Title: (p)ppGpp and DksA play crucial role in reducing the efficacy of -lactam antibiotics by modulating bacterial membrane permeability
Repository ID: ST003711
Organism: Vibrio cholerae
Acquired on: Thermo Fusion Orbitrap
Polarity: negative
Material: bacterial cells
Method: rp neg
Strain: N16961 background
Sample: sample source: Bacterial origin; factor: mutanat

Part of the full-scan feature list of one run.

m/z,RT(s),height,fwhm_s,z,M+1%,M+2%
342.855,28,5.9e3,7,-,-,-
193.932,28,4.2e3,16,-,-,-
325.901,28,4.0e3,11,-,-,-
193.927,28,3.9e3,18,-,-,-
114.934,30,3.2e4,14,-,-,-
275.880,30,2.5e4,11,-,-,-
265.851,30,2.4e4,11,-,-,-
118.927,30,2.2e4,12,-,-,-
227.894,30,1.8e4,12,-,-,-
224.921,30,1.7e4,14,-,-,-
163.941,30,1.7e4,14,-,-,-
221.947,30,1.6e4,12,-,-,-
205.936,30,1.6e4,14,-,-,-
99.926,30,1.6e4,14,-,-,-
335.891,30,1.6e4,14,-,-,-
267.848,30,1.5e4,11,-,-,-
255.822,30,1.4e4,9,-,-,-
261.851,30,1.3e4,11,-,-,-
323.900,30,1.2e4,14,-,-,-
143.935,30,1.0e4,14,-,-,-
199.900,30,9.7e3,9,-,-,-
311.852,30,9.7e3,12,-,-,-
231.871,30,9.4e3,11,-,-,-
101.941,30,8.2e3,16,-,-,-
162.893,30,7.2e3,27,-,-,-
277.877,30,7.0e3,11,-,-,-
300.919,30,5.0e3,25,-,-,-
289.886,30,4.9e3,12,-,-,-
259.816,30,4.9e3,9,-,-,-
176.998,30,4.8e3,27,-,-,-
232.859,30,4.4e3,7,-,-,-
304.870,30,4.3e3,19,-,-,-
159.894,30,3.4e3,12,-,-,-
365.884,31,2.9e4,9,-,-,-
197.902,31,2.8e4,11,-,-,-
135.902,31,2.4e4,9,-,-,-
322.887,31,2.1e4,5,-,-,-
125.873,31,1.5e4,9,-,-,-
132.923,31,1.4e4,9,-,-,-
90.993,31,1.3e4,9,-,-,-
292.896,31,1.2e4,7,-,-,-
291.884,31,1.2e4,5,-,-,-
134.895,31,1.0e4,7,-,-,-
277.905,31,8.6e3,14,-,-,-
324.882,31,8.3e3,11,-,-,-
127.870,31,8.2e3,12,-,-,-
405.864,31,8.2e3,9,-,-,-
187.874,31,7.5e3,9,-,-,-
302.899,31,6.6e3,14,-,-,-
137.899,31,4.5e3,14,-,-,-
328.904,33,2.9e4,19,-,-,-
184.916,33,2.4e4,5,-,-,-
119.947,33,2.1e4,30,-,-,-
367.907,33,1.6e4,21,-,-,-
164.947,33,7.4e3,25,-,-,-
297.901,33,6.6e3,11,-,-,-
167.837,42,2.3e4,7,-,-,-
138.980,42,2.0e4,7,-,-,-
169.834,42,1.3e4,19,-,-,-
237.942,44,3.3e4,7,-,-,-
211.001,44,3.1e4,7,-,-,-
98.974,44,1.7e4,9,-,-,-
344.075,46,2.7e4,5,-,-,-
162.842,46,2.6e4,11,-,-,-
225.062,46,2.5e4,7,-,-,-
385.066,46,2.3e4,7,-,-,-
196.895,46,1.7e4,11,-,-,-
161.842,46,1.0e4,16,-,-,-
166.834,46,9.9e3,16,-,-,-
154.898,46,9.1e3,14,-,-,-
211.874,46,8.9e3,12,-,-,-
195.051,47,3.1e4,9,-,-,-
597.096,47,2.5e4,11,-,-,-
273.038,47,1.6e4,7,-,-,-
343.995,47,1.3e4,7,-,-,-
149.045,49,3.4e4,7,-,-,-
260.089,49,3.4e4,9,-,-,-
459.045,49,2.8e4,7,-,-,-
426.022,49,2.7e4,19,-,-,-
166.975,49,2.2e4,11,-,-,-
465.974,49,2.1e4,7,-,-,-
334.126,49,2.0e4,5,-,-,-
342.060,49,2.0e4,5,-,-,-
274.105,49,1.9e4,7,-,-,-
142.051,49,1.6e4,11,-,-,-
243.028,49,1.3e4,11,-,-,-
351.998,49,1.2e4,7,-,-,-
196.944,49,1.1e4,25,-,-,-
261.073,49,9.1e3,9,-,-,-
219.863,49,9.1e3,12,-,-,-
231.863,49,8.8e3,16,-,-,-
227.894,51,3.3e4,34,-,-,-
135.902,51,3.2e4,39,-,-,-
114.934,51,2.9e4,133,-,-,-
199.001,51,2.3e4,9,-,-,-
103.004,51,2.3e4,7,-,-,-
127.870,51,2.2e4,14,-,-,-
203.844,51,2.1e4,16,-,-,-
165.844,51,1.7e4,12,-,-,-
179.842,51,1.7e4,19,-,-,-
689.123,51,1.6e4,7,-,-,-
827.268,51,1.6e4,18,-,-,-
873.274,51,1.4e4,11,-,-,-
232.859,51,1.3e4,51,-,-,-
130.944,51,1.2e4,30,-,-,-
124.894,51,1.2e4,18,-,-,-
226.824,51,1.1e4,18,-,-,-
211.831,51,1.1e4,16,-,-,-
588.076,51,1.0e4,9,-,-,-
276.989,51,1.0e4,27,-,-,-
137.899,51,1.0e4,35,-,-,-
658.986,51,9.8e3,11,-,-,-
182.900,51,8.9e3,25,-,-,-
279.767,51,8.4e3,11,-,-,-
144.030,51,7.7e3,12,-,-,-
277.770,51,7.5e3,12,-,-,-
159.860,51,7.3e3,12,-,-,-
241.794,51,7.0e3,12,-,-,-
628.057,53,3.1e4,11,-,-,-
220.814,53,3.0e4,5,-,-,-
218.817,53,2.8e4,7,-,-,-
297.850,53,2.1e4,7,-,-,-
164.927,53,1.9e4,27,-,-,-
177.845,53,1.8e4,19,-,-,-
170.871,53,1.7e4,28,-,-,-
177.913,53,1.6e4,14,-,-,-
122.894,53,1.6e4,14,-,-,-
187.874,53,1.4e4,30,-,-,-
91.014,53,1.4e4,23,-,-,-
199.899,53,1.3e4,50,-,-,-
799.237,53,1.3e4,7,-,-,-
193.035,53,1.2e4,14,-,-,-
297.071,53,1.2e4,9,-,-,-
189.871,53,1.1e4,11,-,-,-
580.047,53,9.8e3,14,-,-,-
174.887,53,8.9e3,14,-,-,-
427.877,53,8.0e3,16,-,-,-
126.881,53,6.9e3,34,-,-,-
213.889,53,6.1e3,7,-,-,-
126.890,53,5.9e3,18,-,-,-
260.816,53,5.7e3,14,-,-,-
399.046,53,4.3e3,11,-,-,-
221.843,54,3.4e4,42,-,-,-
71.014,54,3.2e4,12,-,-,-
252.973,54,2.9e4,9,-,-,-
222.910,54,2.9e4,11,-,-,-
212.955,54,2.8e4,11,-,-,-
180.900,54,2.4e4,35,-,-,-
311.000,54,2.3e4,9,-,-,-
261.873,54,2.2e4,9,-,-,-
224.911,54,1.9e4,11,-,-,-
136.910,54,1.5e4,23,-,-,-
255.884,54,1.5e4,7,-,-,-
393.044,54,1.2e4,11,-,-,-
168.949,54,1.1e4,27,-,-,-
182.897,54,1.1e4,21,-,-,-
172.868,54,1.1e4,27,-,-,-
252.964,54,1.0e4,9,-,-,-
144.960,54,7.7e3,9,-,-,-
219.907,54,7.5e3,7,-,-,-
332.982,54,6.7e3,7,-,-,-
166.924,54,6.7e3,25,-,-,-
199.038,54,5.7e3,18,-,-,-
253.827,56,2.1e4,14,-,-,-
258.819,56,2.0e4,14,-,-,-
256.822,56,1.9e4,14,-,-,-
261.813,56,1.5e4,12,-,-,-
103.920,56,1.2e4,104,-,-,-
283.903,56,8.4e3,16,-,-,-
148.950,56,8.3e3,9,-,-,-
237.898,56,4.5e3,25,-,-,-
319.947,58,3.1e4,9,-,-,-
391.900,58,2.4e4,57,-,-,-
234.940,58,2.0e4,11,-,-,-
202.978,58,1.8e4,11,-,-,-
216.967,58,1.7e4,11,-,-,-
281.914,58,1.6e4,11,-,-,-
227.937,58,1.2e4,11,-,-,-
282.841,58,1.2e4,11,-,-,-
272.932,58,1.2e4,11,-,-,-
230.991,58,9.7e3,9,-,-,-
273.942,58,8.9e3,9,-,-,-
445.021,58,7.2e3,7,-,-,-
215.937,58,5.9e3,7,-,-,-
252.960,58,5.7e3,9,-,-,-
198.895,58,4.0e3,12,-,-,-
188.861,58,3.3e3,11,-,-,-
299.919,60,2.5e4,16,-,-,-
191.020,60,2.2e4,14,-,-,-
457.050,60,1.4e4,11,-,-,-
248.922,60,1.3e4,39,-,-,-
255.929,60,1.0e4,11,-,-,-
236.935,60,7.1e3,11,-,-,-
367.906,60,5.7e3,14,-,-,-
295.924,60,4.9e3,9,-,-,-
171.103,60,4.5e3,18,-,-,-
217.083,62,1.8e4,7,-,-,-
243.099,62,1.3e4,7,-,-,-
391.016,62,1.3e4,11,-,-,-
369.000,62,1.0e4,50,-,-,-
